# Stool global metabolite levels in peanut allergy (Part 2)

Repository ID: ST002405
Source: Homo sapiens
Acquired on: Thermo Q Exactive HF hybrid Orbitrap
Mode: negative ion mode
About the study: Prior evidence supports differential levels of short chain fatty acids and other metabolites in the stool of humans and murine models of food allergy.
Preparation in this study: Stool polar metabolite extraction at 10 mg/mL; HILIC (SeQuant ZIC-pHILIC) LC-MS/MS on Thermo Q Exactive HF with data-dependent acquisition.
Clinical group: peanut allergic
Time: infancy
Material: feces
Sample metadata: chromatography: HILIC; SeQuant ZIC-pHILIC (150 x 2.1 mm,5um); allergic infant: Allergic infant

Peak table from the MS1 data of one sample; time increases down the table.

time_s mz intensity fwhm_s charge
212 399.193 1.6e5 21 -
212 77.759 1.5e5 10 -
212 77.771 1.5e5 12 -
212 77.827 1.4e5 10 -
212 77.943 1.3e5 10 -
212 495.297 1.2e5 16 -
212 121.788 1.2e5 10 -
212 216.124 1.2e5 19 -
212 228.091 1.2e5 14 -
212 391.139 1.2e5 14 -
212 86.364 1.1e5 10 -
212 308.146 1.1e5 14 -
212 185.118 1.0e5 18 -
212 77.793 9.4e4 22 -
212 77.229 7.7e4 16 -
214 466.198 3.2e5 6 -
214 391.249 2.9e5 8 -
214 255.160 2.8e5 16 -
214 280.133 2.3e5 16 -
214 86.365 2.2e5 12 -
214 196.739 1.7e5 6 -
214 107.880 1.6e5 14 -
214 415.144 1.6e5 8 -
214 409.060 7.1e4 14 -
216 202.108 3.4e5 19 -
216 202.128 3.0e5 8 -
216 295.112 1.8e5 10 -
216 182.082 1.8e5 12 -
216 497.312 1.8e5 6 -
216 361.223 1.4e5 10 -
216 112.722 1.0e5 6 -
218 232.561 2.7e5 12 -
218 131.097 2.6e5 10 -
218 437.327 1.9e5 16 -
218 178.087 1.7e5 14 -
218 254.103 1.2e5 8 -
218 112.997 1.2e5 10 -
218 116.071 9.6e4 13 -
220 206.996 3.5e5 11 -
220 311.665 1.9e5 13 -
